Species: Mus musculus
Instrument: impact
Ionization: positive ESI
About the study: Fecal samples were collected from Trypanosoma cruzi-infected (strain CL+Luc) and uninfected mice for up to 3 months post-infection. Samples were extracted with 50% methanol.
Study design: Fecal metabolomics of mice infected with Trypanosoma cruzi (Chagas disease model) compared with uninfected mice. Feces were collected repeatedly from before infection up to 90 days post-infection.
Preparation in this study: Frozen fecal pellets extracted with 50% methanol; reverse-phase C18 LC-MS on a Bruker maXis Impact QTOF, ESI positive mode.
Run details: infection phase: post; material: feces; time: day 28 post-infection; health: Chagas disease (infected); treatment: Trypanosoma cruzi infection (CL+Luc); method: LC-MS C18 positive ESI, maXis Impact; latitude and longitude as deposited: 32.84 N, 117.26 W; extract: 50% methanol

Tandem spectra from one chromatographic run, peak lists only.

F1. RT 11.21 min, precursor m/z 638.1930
635.4083[100.0]
467.3154[83.8]
634.4264[79.7]
447.2925[60.8]
108.0900[51.3]
634.5273[51.3]

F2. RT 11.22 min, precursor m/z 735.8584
687.1429[100.0]
687.4746[90.9]
686.8045[76.5]
687.8096[34.8]
716.8278[26.3]
716.4978[25.9]
716.1625[23.3]
132.1057[22.1]
438.2958[21.7]
117.0961[20.8]

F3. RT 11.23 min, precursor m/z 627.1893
624.9506[100.0]
226.9526[83.0]
624.4406[58.5]
625.4473[58.5]

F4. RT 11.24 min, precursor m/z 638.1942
635.4175[100.0]
373.2419[62.5]
605.4184[52.4]

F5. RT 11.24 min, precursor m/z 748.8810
687.1431[100.0]
686.8078[93.6]
438.2907[84.7]
745.8430[81.0]
701.8149[68.9]
505.3340[67.5]
417.2675[65.4]
745.4998[61.7]
621.4245[59.6]
447.2920[58.3]

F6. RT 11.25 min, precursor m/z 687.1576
685.4548[100.0]
679.4620[60.8]
438.2900[60.5]
409.2683[51.8]
447.2937[50.0]
467.3104[47.6]
621.4204[45.4]
389.2530[42.5]
496.3335[40.3]
505.3369[39.6]

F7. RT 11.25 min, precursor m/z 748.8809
745.5023[100.0]
745.8341[72.2]
745.1735[68.0]
417.2682[52.1]
438.2896[52.1]
686.8048[50.8]
447.2971[48.6]
687.1404[47.1]
446.2855[45.3]
746.5148[41.2]

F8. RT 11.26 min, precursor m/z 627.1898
624.9520[100.0]
624.4380[73.8]

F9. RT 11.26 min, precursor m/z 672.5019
108.0906[100.0]
670.9460[93.9]
117.0956[66.8]
447.2956[53.8]
563.3749[53.7]
621.4194[50.2]
175.1358[50.0]
87.0488[47.0]
670.6890[46.0]
157.1268[43.9]

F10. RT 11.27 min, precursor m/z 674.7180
447.2968[100.0]
117.0949[90.8]
108.0902[89.5]
175.1364[78.8]
467.3108[77.0]
438.2926[76.9]
409.2694[70.3]
389.2560[69.4]
505.3336[69.0]
496.3315[58.5]

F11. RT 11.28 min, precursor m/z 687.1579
685.4548[100.0]
438.2906[55.2]
679.4589[54.7]
467.3083[53.2]
447.2925[51.6]
409.2696[49.4]
496.3308[42.6]
505.3347[42.2]
563.3750[40.0]
621.4189[39.0]

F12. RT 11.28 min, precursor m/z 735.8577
687.1398[100.0]
687.4697[71.7]
686.8032[48.8]
540.3543[43.2]
453.2925[42.5]
733.4918[41.5]
409.2684[38.9]
679.4567[35.6]
482.3174[32.9]
505.3342[32.6]

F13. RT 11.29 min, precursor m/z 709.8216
687.1387[100.0]
686.8047[84.8]
687.4724[66.5]
687.8069[31.1]
706.4865[17.0]
688.1397[13.9]
706.1509[13.4]
706.8185[12.9]
707.7206[8.6]
707.4717[6.8]

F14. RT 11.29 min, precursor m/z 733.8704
687.1373[100.0]
686.8020[77.9]
687.4702[60.8]
731.1646[43.1]
424.2722[33.2]
731.5001[29.2]
730.8334[27.8]
175.1365[27.7]
709.4766[26.4]
117.0952[26.0]

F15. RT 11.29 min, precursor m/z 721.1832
701.8151[100.0]
701.4775[73.3]
702.1509[59.2]
718.7283[30.3]
702.4810[26.9]
718.4756[22.5]
718.9752[21.7]
117.0946[20.7]
719.2303[18.4]
563.3745[17.6]

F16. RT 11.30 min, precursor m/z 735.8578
687.1349[100.0]
687.4690[76.7]
686.8021[68.2]
733.2380[56.8]
467.3075[53.1]
447.2898[52.1]
409.2714[50.2]
424.2738[46.9]
511.3359[45.7]
482.3146[45.6]

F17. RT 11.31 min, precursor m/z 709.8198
687.1346[100.0]
686.8021[87.1]
687.4708[64.6]
706.4830[40.2]
706.8171[33.3]
687.8049[32.6]
706.1476[26.1]
707.1492[13.1]
688.1400[13.0]
707.4713[10.7]

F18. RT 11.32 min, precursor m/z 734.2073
687.1354[100.0]
686.8049[85.2]
687.4719[65.6]
467.3075[42.4]
424.2714[40.6]
117.0937[34.8]
447.2946[34.6]
453.2926[32.2]
621.4135[31.0]
482.3212[28.4]

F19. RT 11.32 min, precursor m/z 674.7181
467.3075[100.0]
447.2922[99.8]
505.3333[98.3]
409.2686[91.8]
496.3250[83.1]
117.0949[77.0]
108.0899[75.1]
175.1358[74.0]
438.2885[66.4]
233.1770[66.2]

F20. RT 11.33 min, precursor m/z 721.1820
701.8118[100.0]
701.4784[78.8]
718.7304[64.0]
409.2693[46.6]
467.3090[41.7]
621.4153[40.6]
175.1371[39.9]
117.0930[37.7]
505.3387[36.1]
402.2666[34.7]

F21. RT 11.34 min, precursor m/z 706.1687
686.8039[100.0]
687.1384[96.4]
687.4727[51.5]
687.8083[29.7]
703.2227[19.3]
702.4798[18.8]
703.4743[16.3]
702.8150[13.2]
702.9738[10.8]
703.7293[10.0]

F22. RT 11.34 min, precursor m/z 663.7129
660.1847[100.0]
660.4406[66.6]
409.2697[57.8]
660.6988[50.4]
410.2680[47.6]
226.9539[46.6]
661.4399[37.2]
519.3263[36.2]
533.3465[34.1]
569.8850[32.4]

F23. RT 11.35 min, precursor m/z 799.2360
735.5024[100.0]
687.1298[77.9]
735.8305[71.5]
686.8105[58.0]
721.4987[46.7]
687.4734[45.7]
750.5163[44.0]
438.2941[41.8]
736.1805[40.8]
505.3296[37.3]

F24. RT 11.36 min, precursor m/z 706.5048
687.1407[100.0]
686.8054[88.6]
687.4770[51.3]
687.8055[23.0]
703.4819[19.0]
703.2242[12.6]
702.9774[10.8]
703.7238[10.2]
688.1403[7.6]
702.8195[7.3]

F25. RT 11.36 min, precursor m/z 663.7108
226.9563[100.0]
599.3957[55.7]
660.4566[50.8]
660.7070[47.2]
497.3249[45.1]
570.3619[43.5]
660.2009[43.1]
446.2894[41.9]
453.3024[40.7]
505.3244[40.7]

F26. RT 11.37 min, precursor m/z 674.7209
447.2985[100.0]
389.2529[93.2]
438.2904[75.3]
496.3310[61.4]
505.3396[61.4]
467.3100[58.5]
563.3799[55.4]
157.1249[54.9]
313.2008[50.9]
409.2747[41.5]

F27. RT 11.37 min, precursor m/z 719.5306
716.4894[100.0]
460.3051[93.0]
438.2914[84.8]
117.0938[83.1]
716.1497[75.3]
621.4199[74.4]
402.2602[72.3]
447.2933[68.5]
717.4908[68.1]
496.3322[66.6]

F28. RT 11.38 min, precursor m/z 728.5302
706.4870[100.0]
706.1558[78.1]
706.8204[71.5]
707.1578[33.1]
726.4913[23.1]
453.2975[19.6]
540.3593[17.5]
726.1477[16.9]
431.2835[16.8]
687.1430[16.2]

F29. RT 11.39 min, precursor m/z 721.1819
467.3082[100.0]
518.3442[88.1]
460.3040[83.4]
447.2957[80.8]
438.2892[76.8]
563.3737[75.7]
505.3375[66.0]
496.3322[65.5]
409.2686[65.3]
373.2412[64.3]

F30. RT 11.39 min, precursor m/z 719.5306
402.2595[100.0]
467.3090[87.1]
460.3041[76.3]
716.4863[74.7]
447.2932[70.4]
431.2790[63.9]
489.3235[62.0]
433.2792[61.6]
518.3449[58.9]
716.8263[57.9]

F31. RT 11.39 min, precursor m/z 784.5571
721.1674[100.0]
735.5027[94.9]
735.8308[91.6]
736.1731[90.2]
720.8215[71.2]
721.4947[56.6]
438.2861[47.0]
410.2575[38.1]
496.3341[33.3]
706.4846[33.3]

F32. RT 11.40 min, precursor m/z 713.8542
711.2227[100.0]
711.4774[96.2]
710.9731[74.5]
409.2684[60.6]
431.2805[59.3]
687.4725[53.9]
711.7279[49.1]
687.8060[48.3]
460.2990[45.2]
438.2924[44.1]

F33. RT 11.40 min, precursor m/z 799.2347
721.4978[100.0]
721.1661[90.6]
784.5309[60.4]
720.8277[55.5]
736.1755[51.3]
438.2872[49.2]
525.3538[46.6]
447.2953[44.0]
706.1478[41.9]
784.1943[39.3]

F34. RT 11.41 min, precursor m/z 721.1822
489.3192[100.0]
438.2875[83.5]
431.2762[82.2]
460.2998[78.2]
409.2676[77.7]
496.3285[73.3]
175.1338[70.7]
621.4144[66.6]
402.2597[64.1]

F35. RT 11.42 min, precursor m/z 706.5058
687.1320[100.0]
686.8003[79.1]
687.4656[68.8]
467.3090[57.5]
679.4549[56.7]
438.2867[53.5]
409.2654[52.6]
703.4728[50.6]
703.2263[49.1]
505.3348[43.1]

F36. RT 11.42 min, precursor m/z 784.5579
721.1607[100.0]
721.4828[67.5]
735.8368[65.0]
720.8214[58.8]
467.3059[56.5]
735.4962[50.0]
409.2644[45.7]
736.1721[44.8]
706.4788[44.0]
706.8210[43.3]

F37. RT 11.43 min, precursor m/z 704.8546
701.8120[100.0]
701.4749[91.4]
703.2223[90.8]
702.1448[86.4]
447.2899[74.8]
686.8008[64.0]
702.9733[63.9]
679.4561[62.3]
438.2857[58.1]
389.2509[52.1]

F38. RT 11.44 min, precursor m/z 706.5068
409.2679[100.0]
686.8001[99.2]
467.3082[98.4]
687.1406[95.1]
438.2875[93.5]
389.2510[86.6]
679.4595[84.0]
380.2463[83.9]
447.2911[83.4]
496.3266[78.9]

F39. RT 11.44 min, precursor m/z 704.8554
701.8142[100.0]
467.3094[79.0]
702.1439[73.4]
438.2870[73.2]
496.3302[71.7]
701.4791[68.2]
703.2253[64.4]
679.4561[63.2]
409.2684[59.0]
447.2913[56.2]

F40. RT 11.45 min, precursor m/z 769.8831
721.1544[100.0]
720.8273[96.8]
721.4908[86.1]
706.8129[59.3]
706.4835[45.3]
706.1463[40.5]
467.3072[35.3]
721.8317[34.8]
475.3078[29.0]
157.1088[26.6]

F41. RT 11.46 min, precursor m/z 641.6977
638.1740[100.0]
417.2650[89.1]
639.4238[89.1]
638.4247[75.2]
176.0679[70.8]
438.2787[64.3]
638.7767[59.8]

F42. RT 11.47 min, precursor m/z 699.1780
438.2892[100.0]
467.3115[76.1]
409.2670[72.8]
496.3314[65.1]
380.2475[64.8]
447.2940[62.5]
389.2542[52.5]
438.7928[51.2]
525.3541[47.9]
117.0945[38.3]

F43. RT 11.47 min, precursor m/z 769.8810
721.1639[100.0]
706.1494[94.0]
706.4825[85.9]
721.4901[78.9]
720.8284[72.7]
706.8226[65.7]
721.8319[35.0]
533.3485[31.1]
447.2951[29.8]
707.1557[29.4]

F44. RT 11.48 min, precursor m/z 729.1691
706.4854[100.0]
706.1499[86.8]
706.8190[72.9]
707.1531[35.2]
707.4882[17.4]
726.4847[4.7]
711.2210[3.3]
707.8209[3.2]
726.8252[3.0]
726.1547[2.6]

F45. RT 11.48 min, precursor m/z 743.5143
721.1609[100.0]
720.8260[76.9]
721.4933[63.4]
721.8280[36.8]
740.1765[14.7]
722.1618[14.1]
740.5053[13.7]
740.8428[10.7]
132.1048[8.3]
739.8312[7.3]

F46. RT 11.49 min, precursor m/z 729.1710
706.4864[100.0]
706.1522[87.1]
706.8212[71.5]
707.1550[33.7]
707.4906[14.9]
707.8246[5.3]
726.4926[3.9]
711.2196[3.3]
725.4950[3.1]
711.4803[2.7]

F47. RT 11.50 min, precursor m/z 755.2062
706.4863[100.0]
706.1533[59.3]
706.8234[55.4]
707.1584[38.4]
735.5029[25.8]
736.1699[17.1]
752.5259[16.0]
735.8325[14.8]
707.4883[12.5]
424.2757[11.3]

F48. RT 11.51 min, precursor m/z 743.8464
721.1614[100.0]
720.8265[97.1]
721.4955[59.6]
721.8296[32.2]
740.5088[25.0]
740.8425[19.4]
740.1724[16.6]
722.1646[14.3]
132.1053[9.4]
741.1732[6.9]

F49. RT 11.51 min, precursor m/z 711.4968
707.8232[100.0]
708.1555[51.7]
707.4919[33.4]
708.4948[17.2]
687.1407[12.4]
707.1586[10.4]
460.3085[10.3]
409.2718[10.0]
431.2820[9.8]
489.3233[9.4]

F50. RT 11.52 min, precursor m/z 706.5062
467.3123[100.0]
438.2905[93.1]
679.4619[91.7]
409.2701[87.8]
496.3314[76.1]
447.2964[70.4]
389.2514[69.9]
525.3533[67.8]
621.4193[66.5]
467.8134[61.1]

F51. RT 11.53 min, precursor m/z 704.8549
438.2903[100.0]
679.4622[84.0]
409.2690[83.8]
467.3119[83.5]
525.3519[82.0]
505.3358[78.8]
447.2940[76.9]
621.4193[75.5]
496.3315[69.3]
389.2524[66.3]

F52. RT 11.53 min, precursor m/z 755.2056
706.4831[100.0]
706.1509[76.9]
706.8222[67.9]
707.1589[31.3]
679.4590[23.4]
598.4095[16.5]
395.2567[16.2]
447.2956[15.8]
511.3398[15.5]
707.4932[15.2]

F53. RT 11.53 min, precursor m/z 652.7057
649.4171[100.0]
650.4155[92.9]
496.3329[66.3]
482.3100[51.5]
402.2639[46.7]
576.3970[45.0]

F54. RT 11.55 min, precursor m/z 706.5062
467.3102[100.0]
438.2901[94.8]
409.2688[75.6]
679.4620[71.5]
525.3524[69.5]
621.4200[67.4]
447.2947[65.3]
505.3374[62.1]
496.3326[60.1]
389.2534[58.7]

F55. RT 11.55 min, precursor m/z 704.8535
438.2913[100.0]
467.3125[85.8]
496.3343[83.3]
447.2960[77.9]
525.3529[76.5]
409.2686[73.8]
679.4611[72.1]
621.4225[71.5]
563.3799[70.3]
380.2505[69.8]

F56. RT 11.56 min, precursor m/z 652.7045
525.3467[100.0]
649.4222[96.6]
650.4165[70.1]
496.3366[69.4]
133.0897[61.2]
467.3096[56.5]
226.9545[53.0]
649.3577[53.0]

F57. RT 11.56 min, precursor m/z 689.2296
687.1414[100.0]
686.8052[92.3]
687.4747[64.1]
686.2081[11.3]
685.9553[11.1]
505.3320[10.8]
157.1260[10.2]
175.1357[9.6]
685.7042[7.5]
117.0955[6.8]

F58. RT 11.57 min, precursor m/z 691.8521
689.2122[100.0]
689.4634[72.1]
688.9603[54.9]
689.7131[44.7]
689.9641[23.2]
690.2176[6.6]
117.0943[5.4]
678.2003[4.2]
175.1353[4.1]
689.3398[4.0]

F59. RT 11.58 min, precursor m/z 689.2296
687.1389[100.0]
686.8068[72.2]
687.4707[53.6]
137.1112[12.0]
108.0893[10.2]
563.3718[7.7]
685.7169[7.0]
175.1376[6.9]
177.1185[6.7]
389.2550[6.7]

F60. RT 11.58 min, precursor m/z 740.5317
721.1642[100.0]
720.8295[84.4]
721.4957[50.3]
132.1067[22.8]
389.2530[19.0]
737.5051[15.6]
489.3160[14.8]
118.0918[14.6]
438.2967[14.3]
563.3811[12.3]
